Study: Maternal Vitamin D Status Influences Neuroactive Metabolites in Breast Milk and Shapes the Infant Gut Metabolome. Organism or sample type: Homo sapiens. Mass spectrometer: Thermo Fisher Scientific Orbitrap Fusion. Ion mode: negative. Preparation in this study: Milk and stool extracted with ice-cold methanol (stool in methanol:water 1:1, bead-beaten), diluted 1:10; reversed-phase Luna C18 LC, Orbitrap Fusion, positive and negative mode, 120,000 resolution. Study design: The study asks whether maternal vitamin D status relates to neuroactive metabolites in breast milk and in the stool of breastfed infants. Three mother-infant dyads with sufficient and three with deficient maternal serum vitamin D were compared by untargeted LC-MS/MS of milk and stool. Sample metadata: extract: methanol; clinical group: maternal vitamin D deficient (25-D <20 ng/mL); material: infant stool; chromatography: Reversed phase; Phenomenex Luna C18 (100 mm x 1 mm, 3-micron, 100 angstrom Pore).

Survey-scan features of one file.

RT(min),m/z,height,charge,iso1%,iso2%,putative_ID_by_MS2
0.05,336.8585,1.8e6,1,5,-,
0.05,482.7891,5.3e5,1,11,15,
0.05,308.8637,1.9e5,-,-,-,
0.05,554.7186,1.8e5,1,14,18,
0.08,146.9386,5.9e5,-,-,-,
0.20,146.9386,5.4e5,-,-,-,
0.21,146.9386,5.5e5,-,-,-,
0.39,158.0823,1.4e5,-,-,-,
0.46,116.9285,2.7e5,-,-,-,
0.51,116.9285,3.0e5,-,-,-,
0.57,116.9285,3.2e5,-,-,-,
0.61,190.9285,6.4e5,-,-,-,
0.76,116.9285,4.4e5,-,-,-,
0.83,116.9285,4.9e5,-,-,-,
0.83,146.9386,2.6e5,-,-,-,
0.86,158.0823,1.4e5,-,-,-,
0.86,145.9308,1.6e5,-,-,-,
0.88,116.9285,5.2e5,-,-,-,
0.89,146.9386,2.4e5,-,-,-,
0.94,116.9285,5.4e5,-,-,-,
1.08,116.9285,5.8e5,-,-,-,
1.14,116.9285,5.9e5,-,-,-,
1.18,116.9284,6.4e5,-,-,-,
1.20,145.9308,2.1e5,-,-,-,
1.38,146.9386,1.4e5,-,-,-,
1.40,116.9285,6.2e5,-,-,-,
1.44,235.9261,1.5e6,1,2,-,
1.44,207.9311,2.4e5,1,4,-,
1.44,146.9386,1.4e5,-,-,-,
1.45,352.8532,3.8e5,-,-,-,
1.46,116.9285,6.7e5,-,-,-,
1.55,116.9285,7.0e5,-,-,-,
1.55,145.9308,2.3e5,1,3,-,
1.62,116.9285,6.0e5,-,-,-,
1.63,275.9060,2.9e5,-,-,-,
1.65,304.9088,1.5e5,1,15,23,
1.70,160.9761,2.7e5,-,-,-,
1.74,516.8972,2.1e5,1,43,36,
1.74,304.9138,2.0e5,1,5,13,
1.75,402.9165,5.8e5,1,28,25,
1.75,386.9390,5.0e5,1,40,38,
1.75,130.9836,3.5e5,1,2,-,
1.76,272.9591,2.1e6,1,27,28,
1.76,288.9365,1.2e6,1,11,14,
1.76,418.8941,1.5e5,1,16,19,
1.77,160.9761,3.0e5,-,-,-,
1.80,159.9794,2.7e5,-,-,-,
1.82,158.9786,2.1e6,1,3,15,
1.82,174.9561,1.2e6,-,-,-,
1.86,440.8818,2.0e5,1,31,42,
1.88,226.9660,2.0e5,1,4,17,
1.89,242.9400,4.5e5,-,-,-,
1.90,168.9894,3.7e5,-,-,-,
1.90,326.9011,3.4e5,-,-,-,
1.92,410.8627,3.4e5,1,15,33,
1.92,394.8885,1.6e5,1,13,28,
1.94,128.9595,9.0e5,-,-,-,
1.97,128.9595,1.0e6,1,3,-,
1.97,380.8434,3.2e5,-,-,-,
1.98,296.8821,4.6e5,-,-,-,
1.98,391.1122,2.9e5,-,-,-,
1.98,280.9083,2.2e5,1,6,15,
1.98,364.8694,2.0e5,1,6,21,
1.98,464.8050,1.6e5,1,7,34,
2.00,112.9855,3.7e5,1,2,-,
2.00,154.0622,2.7e5,-,-,-,histidine; C6H9N3O2 [M-H]-
2.01,128.9596,1.0e6,-,-,-,
2.01,168.9894,4.2e5,-,-,-,
2.06,307.1510,8.5e5,1,14,-,C12H23N2O7-
2.13,173.0931,1.7e5,-,-,-,
2.15,124.0073,6.5e5,-,-,-,
2.17,159.0775,7.9e5,1,7,1,
2.18,334.1254,4.3e5,1,12,2,
2.19,104.0352,3.0e5,1,3,-,
2.20,146.0459,1.4e6,-,-,-,
2.22,124.0073,2.4e6,-,-,-,C2H7NO3S [M-H]-
2.22,118.0509,5.0e5,-,-,-,
2.22,132.0302,3.0e5,-,-,-,C4H7NO4 [M-H]-
2.24,258.0290,2.3e6,1,7,4,
2.24,284.0987,5.1e5,-,-,-,
2.25,118.0510,4.6e5,1,5,-,
2.27,298.1142,1.0e6,1,11,-,
2.27,118.0509,5.0e5,-,-,-,
2.27,174.0884,2.0e5,1,7,-,C6H12N3O3-
2.27,143.0350,1.8e5,-,-,-,
2.29,124.0073,2.9e6,-,-,-,C2H7NO3S [M-H]-
2.29,146.0458,2.4e6,1,5,1,C5H8NO4-
2.29,249.0221,1.5e5,1,6,8,
2.30,304.0707,4.6e5,1,9,5,
2.30,132.0302,4.4e5,1,4,-,C4H7NO4 [M-H]-
2.30,223.0461,3.6e5,1,7,-,
2.30,310.1255,3.0e5,-,-,-,
2.30,262.1045,2.4e5,-,-,-,
2.30,128.0353,1.9e5,-,-,-,
2.30,326.1091,1.5e5,1,13,-,
2.30,344.1017,1.5e5,-,-,-,
2.33,225.0616,4.2e6,1,8,-,
2.33,124.0073,2.4e6,-,-,-,C2H7NO3S [M-H]-
2.33,181.0717,4.3e5,1,6,-,
2.33,286.0602,3.3e5,1,9,-,
2.33,143.0350,2.3e5,1,6,-,
2.35,179.0561,3.3e6,1,6,1,
2.35,161.0456,3.6e5,-,-,-,
2.35,113.0244,2.0e5,-,-,-,
2.38,180.0594,2.3e5,-,-,-,
2.40,339.1405,3.3e5,1,12,-,
2.42,345.0970,6.0e5,-,-,-,
2.44,428.1409,3.3e5,1,17,-,
2.45,367.1355,2.8e5,-,-,-,
2.45,387.1142,1.5e5,-,-,-,
2.47,195.0510,2.6e5,1,7,-,C6H11O7-
2.48,165.0406,1.6e6,-,-,-,
2.48,386.1302,3.8e5,1,15,2,
2.48,101.0243,2.6e5,1,5,-,C4H5O3-
2.49,266.0883,4.1e6,1,10,1,C9H16NO8-
2.49,119.0349,7.8e5,1,4,1,
2.49,310.0779,3.7e5,1,11,2,
2.51,220.0827,1.4e6,1,8,-,
2.53,400.1459,2.0e5,1,14,-,
2.59,222.0983,2.5e5,1,9,-,
2.59,101.0243,2.1e5,-,-,-,
2.60,165.0767,5.1e6,1,7,1,C6H13O5-
2.60,149.0455,2.6e5,1,6,-,
2.61,211.0823,2.9e6,1,8,1,C7H15O7-
2.61,296.0986,1.7e5,1,10,-,
2.64,101.0243,2.1e5,-,-,-,
2.65,308.0987,4.0e5,1,11,2,
2.66,533.1726,2.7e6,1,21,5,
2.66,209.0667,1.4e6,1,7,1,
2.66,371.1192,8.3e5,1,15,3,
2.66,487.1670,5.3e5,1,20,4,
2.66,325.1138,3.4e5,1,11,2,
2.66,574.1986,3.3e5,1,23,6,
2.66,369.1036,2.0e5,1,13,-,
2.66,161.0456,1.9e5,-,-,-,
2.67,163.0613,6.0e5,1,6,-,C6H11O5-
2.67,145.0506,1.8e5,1,6,-,C6H9O4-
2.70,116.9285,8.0e5,-,-,-,
2.70,412.1459,2.9e5,-,-,-,
2.77,165.0408,3.2e6,1,6,1,
2.77,135.0299,5.6e5,-,-,-,
2.77,386.1302,2.4e5,-,-,-,
2.80,149.0455,1.9e5,-,-,-,
2.80,189.0629,1.6e5,1,6,-,C5H9N4O4-
2.82,193.0354,3.6e5,1,6,2,C6H9O7-
2.87,119.0349,2.7e5,-,-,-,
2.87,293.0814,2.7e5,-,-,-,
2.87,355.0878,1.5e5,1,14,-,
2.88,116.9285,9.4e5,-,-,-,
2.94,168.9893,4.1e5,-,-,-,
2.96,267.0723,4.2e5,1,9,2,
2.98,177.0405,3.6e5,-,-,-,
2.98,111.0199,1.7e5,1,5,-,
3.06,177.0405,6.4e5,1,6,-,2-keto-3-deoxy-d-gluconic acid; C6H10O6 [M-H]-
3.10,486.1465,1.5e5,1,19,4,
3.11,407.0154,1.9e5,-,-,-,
3.11,310.1029,1.6e5,-,-,-,
3.11,426.0344,1.5e5,1,13,4,
3.12,116.9285,6.9e5,-,-,-,
3.12,168.9894,4.0e5,-,-,-,
3.14,308.0986,9.0e6,1,12,-,
3.14,617.2042,5.7e5,1,25,7,C22H37N2O18-
3.14,408.0235,1.8e5,-,-,-,
3.15,307.0672,2.5e5,-,-,-,
3.20,116.9285,6.5e5,-,-,-,
3.26,235.9261,2.5e5,1,5,2,
3.26,133.0142,1.6e5,-,-,-,
3.30,168.9894,4.2e5,-,-,-,
3.32,116.9285,6.0e5,-,-,-,
3.32,215.0328,2.3e5,1,7,33,
3.33,256.0595,1.4e5,-,-,-,
3.34,195.8111,8.2e5,-,-,-,
3.34,197.8081,1.0e6,1,2,48,
3.36,259.0130,1.8e6,1,7,5,C6H11O9S-
3.36,523.1437,1.6e5,1,20,-,
3.38,168.9894,3.8e5,-,-,-,
3.41,258.0290,4.0e5,1,6,2,
3.42,231.0180,2.8e5,1,6,4,
3.43,421.0656,2.7e6,1,14,-,
3.49,201.0076,4.0e5,-,-,-,
3.53,124.9913,3.0e5,1,2,1,
3.60,116.9285,6.4e5,-,-,-,
3.60,170.9969,2.5e5,-,-,-,
3.66,168.9894,4.5e5,-,-,-,
3.69,116.9285,5.7e5,-,-,-,
3.76,533.1724,1.2e6,1,21,5,
3.76,111.0199,7.2e5,1,5,-,
3.76,187.0724,3.6e5,-,-,-,Aceglutamide; C7H12N2O4 [M-H]-
3.76,412.1458,2.6e5,1,17,3,
3.76,487.1669,1.6e5,1,19,10,
3.84,147.0299,1.6e5,-,-,-,
3.86,300.0393,1.1e6,-,-,-,
3.88,168.9894,4.6e5,-,-,-,
3.90,116.9285,6.7e5,-,-,-,
3.93,116.9285,6.5e5,-,-,-,
3.93,280.1037,1.4e5,1,12,-,
4.00,147.0299,1.1e6,1,6,1,C5H7O5-
4.02,129.0193,2.3e5,1,6,-,
4.02,174.0408,1.5e5,-,-,-,
4.03,116.9285,6.9e5,-,-,-,
